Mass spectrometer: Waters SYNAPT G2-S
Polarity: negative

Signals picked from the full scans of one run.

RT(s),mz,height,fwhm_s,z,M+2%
839,867.525,7.6e1,10,-,-
840,435.207,2.0e2,6,-,-
840,425.110,1.9e2,6,-,-
840,351.137,1.7e2,13,-,-
840,227.201,1.6e2,4,-,-
840,718.541,1.4e2,9,-,-
840,371.242,1.1e2,10,-,-
840,498.928,7.4e1,6,-,-
840,461.089,6.8e1,8,-,-
841,749.518,1.9e2,32,-,-
841,442.253,1.8e2,6,-,-
841,600.381,1.6e2,17,-,-
841,251.131,1.5e2,19,-,-
841,882.486,1.5e2,6,-,-
841,569.368,1.4e2,10,-,-
841,449.216,1.4e2,22,-,-
841,196.868,1.3e2,27,-,-
841,410.858,1.3e2,11,-,-
841,821.588,1.2e2,9,-,-
841,432.193,1.1e2,13,-,-
841,850.556,9.8e1,16,-,-
841,312.968,8.3e1,9,-,-
842,157.010,2.4e2,8,-,-
842,183.013,2.2e2,27,-,-
842,367.156,1.9e2,13,-,-
842,433.185,1.5e2,14,-,-
842,805.631,1.5e2,7,-,-
842,322.213,1.5e2,17,-,-
842,423.345,1.4e2,8,-,-
842,697.491,1.2e2,15,-,-
842,807.622,1.1e2,13,-,-
842,171.101,1.1e2,13,-,-
842,306.824,9.2e1,11,-,-
843,627.409,2.2e2,7,-,-
843,130.041,2.0e2,8,-,-
843,571.345,1.7e2,12,-,-
843,423.230,1.7e2,7,-,-
843,154.013,1.4e2,13,-,-
843,645.526,1.4e2,12,-,-
843,341.108,1.4e2,40,-,-
843,122.034,1.2e2,8,-,-
843,409.245,8.7e1,10,-,-
844,641.430,2.0e2,6,-,-
844,118.926,1.6e2,10,-,-
844,358.844,1.6e2,13,-,-
844,653.459,1.2e2,10,-,-
844,280.972,1.2e2,6,-,-
845,841.500,2.7e2,5,-,-
845,867.509,2.2e2,14,-,-
845,411.347,1.7e2,9,-,-
845,377.161,1.4e2,10,-,-
845,125.096,1.3e2,6,-,-
845,437.198,1.3e2,5,-,-
846,723.575,2.7e2,15,1,-
846,183.011,2.2e2,10,-,-
846,482.429,1.5e2,12,-,-
846,186.112,1.4e2,12,-,-
846,389.198,1.2e2,9,-,-
846,297.239,1.1e2,6,-,-
847,839.501,2.1e2,8,-,-
847,710.565,2.0e2,9,-,-
847,241.218,1.6e2,11,-,-
847,281.247,1.4e2,39,-,-
847,213.014,1.4e2,16,-,-
847,529.305,1.2e2,17,-,-
848,266.005,1.5e2,20,-,-
848,219.175,1.4e2,10,-,-
848,222.839,1.3e2,9,-,-
848,327.253,1.3e2,10,-,-
848,458.319,9.1e1,8,-,-
849,874.603,2.0e2,15,-,-
849,682.631,1.7e2,7,-,-
849,639.439,1.3e2,17,-,-
849,835.704,9.2e1,5,-,-
850,838.498,2.6e2,14,-,-
850,888.540,2.3e2,9,-,-
850,237.035,9.6e1,14,-,-
850,249.151,9.2e1,12,-,-
852,466.328,2.6e2,12,-,-
852,341.003,2.3e2,26,-,-
852,875.610,2.0e2,7,-,-
852,553.334,1.4e2,12,-,-
852,911.513,1.4e2,11,-,-
852,583.380,1.3e2,15,-,-
852,705.482,1.3e2,8,-,-
852,1116.760,1.2e2,11,-,-
852,449.320,8.8e1,7,-,-
852,299.184,7.4e1,10,-,-
853,383.142,1.6e2,25,-,-
853,337.183,1.4e2,12,-,-
853,409.144,1.2e2,10,-,-
853,387.158,8.9e1,11,-,-
853,395.166,8.5e1,10,-,-
854,645.533,1.5e2,17,-,-
854,833.581,1.4e2,8,-,-
854,717.564,1.3e2,10,-,-
855,906.616,2.5e2,13,1,-
855,258.990,2.1e2,14,-,-
855,829.553,2.1e2,15,-,-
855,336.228,1.9e2,11,-,-
